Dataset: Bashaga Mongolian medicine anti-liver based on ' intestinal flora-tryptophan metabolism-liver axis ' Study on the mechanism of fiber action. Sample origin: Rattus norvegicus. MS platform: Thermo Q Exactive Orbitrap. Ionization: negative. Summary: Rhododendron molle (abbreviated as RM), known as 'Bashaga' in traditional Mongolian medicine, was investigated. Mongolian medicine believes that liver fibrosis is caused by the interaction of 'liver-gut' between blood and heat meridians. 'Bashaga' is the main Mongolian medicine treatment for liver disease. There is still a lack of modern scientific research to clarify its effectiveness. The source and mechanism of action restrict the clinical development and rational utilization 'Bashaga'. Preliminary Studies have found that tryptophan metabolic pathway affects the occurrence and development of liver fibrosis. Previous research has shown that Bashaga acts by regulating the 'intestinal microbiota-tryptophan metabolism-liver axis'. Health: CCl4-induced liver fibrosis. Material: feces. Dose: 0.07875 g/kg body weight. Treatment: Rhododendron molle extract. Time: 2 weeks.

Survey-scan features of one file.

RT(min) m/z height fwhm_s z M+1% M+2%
6.78 533.2578 1.9e5 11 - - -
6.78 506.2495 1.7e5 9 - - -
6.78 937.6540 1.6e5 11 1 58 -
6.78 478.3620 1.3e5 11 - - -
6.78 467.3001 1.3e5 17 - - -
6.78 671.2499 1.3e5 15 - - -
6.78 450.2627 1.2e5 17 - - -
6.78 377.2695 1.2e5 17 - - -
6.78 609.3101 1.0e5 9 - - -
6.78 555.3323 1.0e5 15 - - -
6.78 655.2765 9.8e4 13 - - -
6.78 523.2401 8.0e4 11 - - -
6.78 538.1874 7.7e4 19 - - -
6.78 663.4445 7.1e4 22 - - -
6.78 307.1915 7.0e4 15 - - -
6.78 328.0519 6.7e4 9 - - -
6.78 393.2647 6.1e4 24 - - -
6.78 114.3328 5.3e4 11 - - -
6.78 175.8273 5.2e4 45 - - -
6.78 114.3348 2.9e4 11 - - -
6.81 383.3279 4.8e5 9 1 23 -
6.81 620.2510 4.1e5 11 1 34 -
6.81 128.0089 4.0e5 94 - - -
6.81 642.4666 2.7e5 34 1 31 -
6.81 425.2909 2.6e5 24 1 24 -
6.81 469.2956 2.4e5 9 - - -
6.81 266.1033 2.4e5 6 - - -
6.81 542.3109 2.4e5 11 - - -
6.81 455.2478 2.2e5 13 1 32 -
6.81 557.2571 2.1e5 9 1 50 -
6.81 501.2892 2.1e5 13 1 31 -
6.81 489.1943 1.9e5 11 - - -
6.81 425.2457 1.7e5 13 - - -
6.81 541.2937 1.6e5 13 - - -
6.81 600.2388 1.4e5 9 - - -
6.81 582.1961 1.1e5 9 - - -
6.81 171.0191 1.1e5 54 - - -
6.81 191.1069 1.1e5 45 - - -
6.81 467.2469 1.0e5 9 - - -
6.81 498.2975 1.0e5 24 - - -
6.81 161.8746 9.6e4 11 - - -
6.81 523.3281 9.4e4 9 - - -
6.81 119.9457 9.3e4 24 - - -
6.81 521.3299 8.3e4 26 - - -
6.81 571.3114 7.3e4 15 - - -
6.81 869.5890 5.9e4 9 - - -
6.81 529.2839 5.7e4 11 - - -
6.81 524.3670 5.4e4 19 - - -
6.85 539.2995 2.4e5 9 - - -
6.85 538.2716 1.0e5 9 - - -
6.85 153.8675 8.5e4 15 - - -
6.85 585.3271 8.0e4 7 - - -
6.85 519.2270 7.3e4 13 - - -
6.85 572.3183 7.1e4 9 - - -
6.85 203.8442 5.0e4 30 - - -
6.85 190.8577 4.4e4 50 - - -
6.88 445.2960 5.5e5 11 1 28 -
6.88 620.1907 4.2e5 9 1 32 85
6.88 495.3245 3.8e5 7 - - -
6.88 455.2804 3.6e5 11 1 27 -
6.88 584.2128 2.8e5 17 1 27 79
6.88 537.3250 2.6e5 17 1 28 -
6.88 224.8706 1.4e5 50 - - -
6.88 371.1708 1.3e5 7 - - -
6.88 508.2915 1.2e5 7 - - -
6.88 624.1829 1.1e5 9 - - -
6.88 497.3212 9.2e4 11 - - -
6.88 170.8699 6.1e4 30 - - -
6.88 419.2800 5.3e4 26 - - -
6.88 421.2961 5.3e4 20 - - -
6.88 465.2855 4.9e4 43 - - -
6.88 138.8590 4.2e4 48 - - -
6.88 207.9306 4.1e4 22 - - -
6.88 421.2598 3.5e4 24 - - -
6.92 760.3876 1.6e5 9 1 56 -
6.92 481.3537 1.3e5 13 - - -
6.92 158.9775 1.2e5 50 - - -
6.92 205.8390 7.6e4 22 - - -
6.92 531.2982 5.5e4 15 - - -
6.92 472.2742 4.3e4 13 - - -
6.96 441.3009 2.2e5 11 - - -
6.96 556.3495 2.0e5 30 1 42 -
6.96 467.3376 1.9e5 11 - - -
6.96 325.2384 1.6e5 20 - - -
6.96 219.8449 1.5e5 20 - - -
6.96 103.9189 1.2e5 20 - - -
6.96 427.2849 8.9e4 13 - - -
6.96 243.1963 8.2e4 17 - - -
6.96 149.9120 8.0e4 17 - - -
6.96 491.3745 5.8e4 9 - - -
6.96 480.3772 4.5e4 9 - - -
6.96 511.3632 4.2e4 17 - - -
6.96 363.2545 4.0e4 15 - - -
6.96 112.9979 3.5e4 17 - - -
6.99 490.3533 3.4e5 9 1 34 -
6.99 224.9083 2.9e5 48 - - -
6.99 320.8862 1.5e5 48 - - -
6.99 494.3569 1.4e5 13 - - -
6.99 180.9181 1.2e5 52 - - -
6.99 527.3034 1.1e5 24 1 36 -
6.99 180.8987 9.5e4 26 - - -
6.99 343.2488 7.8e4 15 - - -
6.99 239.9033 7.5e4 17 - - -
6.99 336.8586 6.7e4 28 - - -
6.99 307.8560 6.4e4 43 - - -
6.99 337.8766 5.8e4 15 - - -
6.99 144.9421 5.4e4 24 - - -
6.99 104.9267 5.3e4 30 - - -
6.99 215.8681 5.2e4 15 - - -
6.99 431.3169 5.2e4 15 - - -
6.99 488.3100 5.0e4 13 - - -
6.99 257.2121 4.5e4 20 - - -
6.99 549.2886 4.4e4 11 - - -
6.99 443.2804 4.1e4 13 - - -
6.99 308.8640 3.3e4 13 - - -
6.99 326.9032 3.2e4 13 - - -
7.03 209.9484 5.0e5 17 1 11 -
7.03 245.8945 3.6e5 20 - - -
7.03 473.3634 3.6e5 9 - - -
7.03 604.1941 2.5e5 9 - - -
7.03 517.3165 2.5e5 13 1 31 -
7.03 323.2227 2.2e5 9 - - -
7.03 249.1494 2.1e5 9 - - -
7.03 197.8890 2.0e5 69 - - -
7.03 207.9179 1.9e5 52 - - -
7.03 237.2221 1.5e5 9 - - -
7.03 212.8841 1.4e5 17 - - -
7.03 222.8737 1.4e5 50 - - -
7.03 568.2182 1.3e5 9 - - -
7.03 345.2105 1.3e5 9 - - -
7.03 213.9160 1.3e5 20 - - -
7.03 215.8798 8.1e4 45 - - -
7.03 240.9018 7.9e4 20 - - -
7.03 125.8720 7.7e4 17 - - -
7.03 136.9086 7.4e4 17 - - -
7.03 213.8825 6.0e4 45 - - -
7.03 218.8759 5.7e4 17 - - -
7.03 502.3257 5.7e4 11 - - -
7.03 128.8768 5.1e4 11 - - -
7.03 192.9581 5.1e4 11 - - -
7.03 247.8922 4.9e4 13 - - -
7.03 188.9323 4.5e4 41 - - -
7.03 259.9336 4.5e4 11 - - -
7.03 493.2630 4.0e4 13 - - -
7.03 264.7665 3.2e4 20 - - -
7.03 182.8959 2.8e4 13 - - -
7.03 148.9177 2.7e4 43 - - -
7.06 257.8190 1.8e5 20 - - -
7.06 549.3445 1.4e5 9 - - -
7.06 224.8265 1.2e5 20 - - -
7.06 144.9223 1.1e5 24 - - -
7.06 242.9434 9.0e4 24 - - -
7.06 565.3351 7.4e4 13 - - -
7.06 123.9007 7.3e4 20 - - -
7.06 259.8162 6.2e4 17 - - -
7.06 116.9196 5.0e4 30 - - -
7.06 225.1491 4.8e4 22 - - -
7.06 177.8439 4.3e4 9 - - -
7.06 172.8669 4.2e4 11 - - -
7.06 178.8331 4.2e4 15 - - -
7.06 623.4523 3.1e4 15 - - -
7.06 118.9650 2.7e4 11 - - -
7.10 501.2835 3.8e5 7 - - -
7.10 309.2071 3.2e5 9 - - -
7.10 429.3007 2.2e5 7 - - -
7.10 201.8013 1.9e5 24 - - -
7.10 588.3299 1.5e5 7 - - -
7.10 222.8294 1.2e5 17 - - -
7.10 207.8361 1.0e5 20 - - -
7.10 193.8148 9.7e4 11 - - -
7.10 496.3362 9.6e4 9 - - -
7.10 451.3065 7.3e4 22 - - -
7.14 525.3199 3.3e5 6 - - -
7.14 455.3174 3.0e5 6 - - -
7.14 136.8905 1.4e5 11 - - -
7.14 269.2121 1.2e5 9 - - -
7.21 532.2128 3.5e5 12 - - -
7.21 495.3326 3.0e5 23 - - -
7.21 231.9312 2.5e5 19 - - -
7.24 483.3131 3.4e5 17 - - -
7.24 377.2004 3.2e5 8 - - -
7.24 433.0640 2.9e5 8 - - -
7.24 474.2080 2.9e5 10 - - -
7.24 441.0574 2.8e5 10 - - -
7.24 381.2309 2.6e5 10 - - -
7.24 425.2577 2.4e5 12 - - -
7.24 539.3038 2.0e5 14 - - -
7.27 460.0827 5.2e5 10 - - -
7.27 432.0564 4.6e5 14 - - -
7.27 160.0239 4.5e5 8 - - -
7.27 187.9409 4.3e5 17 - - -
7.27 501.3218 4.2e5 12 - - -
7.27 492.2368 3.4e5 14 - - -
7.27 391.2157 2.1e5 19 - - -
7.27 375.1799 1.4e5 12 - - -
7.27 525.1526 1.4e5 10 - - -
7.27 537.2151 1.4e5 14 - - -
7.31 392.1689 5.6e5 12 - - -
7.34 552.1268 5.2e5 17 1 30 84
7.34 518.1467 4.7e5 8 1 40 -
7.34 174.8280 2.9e5 35 - - -
7.34 607.3306 2.7e5 8 - - -
7.34 544.2507 2.0e5 8 - - -
7.34 505.2648 1.8e5 17 - - -
7.34 434.0526 1.3e5 8 - - -
7.38 487.3429 5.7e5 6 1 26 -
7.38 199.8492 3.1e5 48 - - -
7.38 479.3743 2.6e5 32 - - -
7.38 542.3689 2.1e5 13 1 29 -
7.38 459.3113 1.5e5 17 - - -
7.38 173.8304 8.9e4 22 - - -
7.38 310.2105 8.6e4 9 - - -
7.41 124.8900 3.0e5 45 - - -
7.41 191.9454 2.9e5 67 - - -
7.41 170.8832 2.5e5 37 - - -
7.41 224.9083 2.4e5 39 - - -
7.41 186.8968 2.3e5 37 - - -
7.41 146.9604 2.1e5 69 - - -
7.41 191.8543 2.0e5 35 - - -
7.41 145.8611 1.8e5 22 - - -
7.41 176.9612 1.7e5 30 - - -
7.41 185.8648 1.4e5 9 - - -
7.41 393.2661 1.4e5 9 - - -
7.41 139.8716 1.2e5 24 - - -
7.41 176.8252 1.1e5 35 - - -
7.41 224.8030 1.1e5 37 - - -
7.41 293.2122 1.1e5 11 - - -
7.41 212.8840 1.1e5 35 - - -
7.41 123.9008 8.2e4 61 - - -
7.41 224.8706 8.2e4 6 - - -
7.41 171.8333 8.1e4 20 - - -
7.41 476.3459 7.2e4 17 - - -
7.41 188.8606 7.0e4 15 - - -
7.41 528.2632 6.5e4 11 - - -
7.41 825.6228 6.4e4 11 - - -
7.41 498.2972 5.8e4 9 - - -
7.41 149.9120 5.7e4 26 - - -
7.41 463.3065 5.3e4 11 - - -
7.41 161.8747 5.3e4 30 - - -
7.41 497.3484 4.9e4 24 - - -
7.45 415.2814 4.7e5 9 1 29 -
7.45 195.9053 4.6e5 39 - - -
7.45 443.3489 2.4e5 9 - - -
7.45 487.3063 1.6e5 11 1 20 -
7.45 162.0186 1.4e5 119 - - -
7.45 336.8586 1.2e5 63 - - -
7.45 213.9161 9.5e4 17 - - -
7.45 511.3636 8.4e4 9 - - -
7.45 229.1805 8.0e4 11 - - -
7.45 170.8700 7.4e4 17 - - -
7.45 329.0282 7.1e4 13 - - -
7.45 120.8975 6.7e4 20 - - -
7.45 421.2959 6.5e4 9 - - -
7.45 178.9150 6.2e4 13 - - -
7.45 166.8908 5.9e4 24 - - -
7.45 565.3735 4.1e4 13 - - -
7.49 540.2947 5.7e5 7 1 26 -
7.49 635.2265 4.9e5 9 1 22 57
7.49 585.2740 3.2e5 7 - - -
7.49 555.2420 3.1e5 7 - - -
7.49 593.1782 2.7e5 7 - - -
7.49 591.2920 2.1e5 11 - - -
7.49 293.2486 2.0e5 11 1 17 -
7.49 582.1941 1.8e5 11 - - -
7.49 539.2781 1.5e5 7 - - -
7.49 551.3048 1.3e5 19 1 36 -
7.49 171.0190 1.2e5 69 - - -
7.49 669.2338 1.2e5 7 - - -
7.49 441.3009 1.2e5 17 - - -
7.49 584.1897 1.1e5 7 - - -
7.49 601.4682 9.7e4 7 - - -
7.49 639.2221 9.4e4 9 - - -
7.49 626.1859 8.7e4 9 1 44 -
7.49 103.9189 8.5e4 54 - - -
7.49 464.3461 7.1e4 13 - - -
7.49 423.2755 6.2e4 15 - - -
7.49 521.3294 5.4e4 22 - - -
7.49 567.2974 3.5e4 17 - - -
7.52 311.1687 1.2e5 41 - - -
7.52 204.9563 1.1e5 28 - - -
7.52 337.2382 9.9e4 13 - - -
7.52 216.0126 9.3e4 108 - - -
7.52 193.0862 8.6e4 26 - - -
7.52 448.3153 7.6e4 19 - - -
7.52 431.2797 7.6e4 24 - - -
7.52 491.3011 5.8e4 13 - - -
7.52 285.2072 5.5e4 11 - - -
7.52 495.3150 3.8e4 20 - - -
7.56 379.2853 3.5e5 9 - - -
7.56 102.9474 1.9e5 95 - - -
7.56 225.9261 1.8e5 63 - - -
7.56 201.8472 1.4e5 46 - - -
7.56 423.2962 1.3e5 9 - - -
7.56 527.3039 1.1e5 24 - - -
7.56 158.9775 1.1e5 67 - - -
7.56 480.3410 9.7e4 26 - - -
7.56 437.2697 8.2e4 9 - - -
7.56 328.0522 8.0e4 13 - - -
7.56 259.8161 7.4e4 82 - - -
7.56 222.8737 7.3e4 39 - - -
7.56 164.9263 6.7e4 20 - - -
7.56 455.2459 6.5e4 22 - - -
7.56 356.0471 6.3e4 37 - - -
7.56 175.9586 5.6e4 17 - - -
7.56 226.8008 5.5e4 28 - - -
7.56 159.8858 5.1e4 22 - - -
7.56 226.8689 5.1e4 17 - - -
7.56 198.8525 5.1e4 32 - - -
7.56 262.7686 5.0e4 20 - - -
7.56 537.3791 4.8e4 54 - - -
7.56 599.3795 4.5e4 9 - - -
7.56 326.1875 4.3e4 30 - - -
7.56 653.3720 3.9e4 26 - - -
7.60 540.3304 5.7e5 9 - - -
7.60 209.9484 2.6e5 65 1 18 -
7.60 503.3383 1.8e5 13 1 30 -
7.60 320.8862 1.2e5 26 - - -
7.60 511.3275 8.0e4 11 - - -
7.60 461.2915 5.1e4 20 - - -
7.60 568.3674 4.1e4 15 - - -
7.60 191.1070 3.9e4 22 - - -
7.60 555.3540 3.8e4 15 - - -
7.60 129.9352 3.6e4 11 - - -
7.63 291.1602 1.8e5 7 - - -
7.63 471.3475 1.4e5 9 - - -
7.63 625.4681 7.5e4 24 - - -
7.63 481.2628 7.4e4 13 - - -
7.63 341.2697 6.9e4 15 - - -
7.63 525.2890 6.2e4 20 - - -
7.63 553.2837 5.4e4 11 - - -
7.63 299.2590 4.8e4 9 - - -
7.67 347.2227 2.2e5 9 - - -
7.67 277.1443 2.1e5 9 - - -
7.67 402.2682 1.2e5 9 - - -
7.67 449.2915 8.9e4 26 - - -
7.67 519.2422 7.0e4 11 - - -
7.67 529.3156 6.5e4 15 - - -
7.67 524.3670 5.9e4 13 - - -
7.67 155.8960 5.9e4 26 - - -
7.67 104.9267 5.2e4 50 - - -
7.67 389.2365 5.0e4 11 - - -
7.67 399.2173 4.7e4 9 - - -
7.67 481.2988 4.4e4 11 - - -
7.67 760.5168 4.1e4 17 - - -
7.67 477.2676 4.0e4 35 - - -
7.67 405.2651 3.7e4 26 - - -
7.67 142.8675 3.5e4 24 - - -
7.67 522.3517 3.3e4 37 - - -
7.70 333.2047 5.2e5 9 - - -
7.70 537.3253 4.6e5 13 1 37 -
7.70 520.2652 2.2e5 9 - - -
7.70 552.2029 1.8e5 9 - - -
7.70 953.5957 6.2e4 33 - - -
7.70 362.8753 6.0e4 28 - - -
7.70 503.3003 5.4e4 13 - - -
7.70 705.4337 5.3e4 20 - - -
7.74 564.3325 1.9e5 11 - - -
7.74 257.8190 1.9e5 91 - - -
7.74 573.3792 1.8e5 9 - - -
7.74 587.3229 1.7e5 9 - - -
7.74 411.1472 1.3e5 9 - - -
7.74 699.3798 1.2e5 13 - - -
7.74 314.2336 6.9e4 15 - - -
7.74 492.3414 6.4e4 17 - - -
7.74 535.3639 5.9e4 17 - - -
7.74 373.2383 5.6e4 17 - - -
7.74 545.3472 4.9e4 11 - - -
7.74 257.2121 4.8e4 9 - - -
7.74 178.8331 4.6e4 65 - - -
7.74 341.1956 4.3e4 41 - - -
7.74 226.8235 3.8e4 63 - - -
7.74 166.0217 3.5e4 17 - - -
7.74 549.3442 3.4e4 15 - - -
7.78 279.2328 4.7e5 9 1 17 -
7.78 323.2227 3.0e5 11 - - -
7.78 475.3062 1.9e5 11 1 36 -
7.78 431.3166 1.4e5 26 - - -
7.78 208.9358 1.3e5 69 - - -
7.78 453.3219 1.1e5 22 - - -
7.78 193.8148 7.6e4 63 - - -
7.78 237.2219 5.6e4 6 - - -
7.78 534.1160 4.5e4 9 - - -
7.78 275.9058 3.7e4 30 - - -
7.78 146.0236 3.0e4 39 - - -
7.78 134.8740 3.0e4 35 - - -
7.81 432.0691 5.9e5 11 1 21 86
7.81 493.3170 4.8e5 9 - - -
7.81 390.1271 4.6e5 11 1 24 -
7.81 270.2075 4.5e5 11 - - -
7.81 354.1503 3.7e5 11 1 14 -
7.81 401.1854 3.6e5 11 1 20 -
7.81 414.1346 2.4e5 9 - - -
7.81 439.1400 1.9e5 11 - - -
7.81 580.3279 1.6e5 17 - - -
7.81 407.2026 1.5e5 13 - - -
7.81 224.8264 1.5e5 59 - - -
7.81 445.3324 1.4e5 19 1 35 -
7.81 456.1304 1.4e5 11 - - -
7.81 201.8013 1.3e5 80 - - -
7.81 419.1585 1.3e5 11 - - -
